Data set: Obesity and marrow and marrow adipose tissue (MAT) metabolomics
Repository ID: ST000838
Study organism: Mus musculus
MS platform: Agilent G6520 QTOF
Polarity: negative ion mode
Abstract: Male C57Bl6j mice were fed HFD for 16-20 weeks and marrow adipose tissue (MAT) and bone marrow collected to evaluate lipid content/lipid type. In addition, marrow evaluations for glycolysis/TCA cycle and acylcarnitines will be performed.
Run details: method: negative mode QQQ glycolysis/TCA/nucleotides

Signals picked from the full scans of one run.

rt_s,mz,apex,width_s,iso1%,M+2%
593,288.070,2.2e3,203,-,-
600,304.066,1.9e3,341,-,-
610,329.096,2.0e3,287,-,-
620,327.022,3.3e3,219,-,-
628,331.106,2.1e3,148,-,-
681,250.983,2.3e3,21,-,-
684,288.070,1.7e3,56,-,-
701,347.091,2.4e3,301,-,-
703,326.025,1.7e3,327,-,-
707,250.984,1.9e3,89,-,-
719,331.105,2.3e3,7,-,-
721,276.053,1.9e3,75,-,-
721,389.124,1.8e3,376,-,-
723,288.070,2.0e3,114,-,-
723,330.923,1.9e3,121,-,-
724,331.108,1.8e3,6,-,-
725,388.136,2.3e3,476,-,-
726,311.911,1.7e3,35,-,-
733,529.292,2.1e3,121,-,-
734,317.096,1.7e3,187,-,-
746,515.286,1.8e3,128,-,-
759,488.278,1.8e3,45,-,-
773,250.984,1.9e3,28,-,-
773,248.046,1.8e3,121,-,-
783,250.985,1.9e3,5,-,-
786,276.053,1.7e3,95,-,-
804,540.057,5.5e4,12,21,5
805,720.064,4.2e3,13,28,43
805,662.105,2.4e3,11,38,-
810,199.807,2.7e3,363,-,-
810,486.255,1.8e3,252,-,-
811,248.975,1.6e5,641,3,-
811,347.091,2.3e3,184,-,-
812,268.904,2.7e3,314,-,-
814,197.810,5.6e3,375,-,-
814,529.294,2.3e3,140,-,-
816,327.021,3.7e3,382,-,-
816,211.934,1.8e3,332,-,-
817,288.912,1.2e4,426,-,-
817,250.983,1.9e3,65,-,-
820,325.022,7.9e3,581,-,-
824,314.909,1.7e3,230,-,-
827,289.912,2.3e3,325,-,-
833,515.286,2.5e3,139,-,-
839,174.956,4.6e3,212,-,-
840,212.932,1.7e3,239,-,-
842,331.105,1.8e3,56,-,-
845,472.252,1.8e3,239,-,-
848,290.909,2.2e3,255,-,-
850,234.924,8.6e3,308,-,-
850,396.868,1.7e3,170,-,-
866,331.106,1.9e3,110,-,-
876,486.257,1.8e3,190,-,-
884,472.254,2.0e3,125,-,-
898,329.096,1.8e3,234,-,-
898,164.838,1.8e3,250,-,-
900,326.025,1.7e3,103,-,-
901,195.813,4.3e3,391,-,-
902,366.890,3.0e3,353,-,-
907,330.925,2.0e3,72,33,-
907,517.281,1.8e3,12,49,40
921,515.288,2.6e3,39,-,-
936,529.295,2.3e3,174,-,-
936,517.282,1.8e3,58,-,-
937,287.915,4.0e3,446,-,-
938,311.910,2.0e3,206,-,-
953,160.844,5.0e3,298,-,-
956,346.879,2.0e3,267,-,-
960,288.971,2.9e3,11,-,-
961,470.260,2.9e3,441,-,-
962,309.104,5.3e3,45,20,-
966,472.250,1.8e3,14,-,-
970,162.841,4.8e3,353,-,-
971,635.361,1.8e3,302,-,-
971,325.173,1.7e3,36,-,-
974,505.282,1.7e3,126,-,-
979,530.313,1.7e3,8,-,-
983,130.994,1.8e3,53,-,-
985,250.983,1.7e3,82,-,-
987,238.981,2.7e3,47,-,-
990,513.299,2.4e3,314,-,-
999,315.044,2.0e3,21,-,-
999,504.290,1.8e3,29,-,-
1004,268.904,2.3e3,79,-,-
1010,329.033,4.1e3,19,-,-
1010,188.983,3.5e3,34,-,-
1020,211.058,2.4e3,9,-,-
1024,346.879,1.7e3,48,-,-
1026,187.099,2.5e3,20,-,-
1026,530.319,1.8e3,68,-,-
1029,330.925,2.2e3,130,-,-
1029,505.282,1.7e3,41,48,-
1033,117.020,3.1e3,8,-,-
1034,119.019,1.6e4,9,-,-
1034,136.025,1.9e3,7,-,-
1035,137.029,6.3e4,9,-,-
1035,133.016,3.5e4,9,6,1
1035,115.005,9.5e3,8,5,-
1035,74.025,3.4e3,6,-,-
1035,236.991,2.0e3,9,-,-
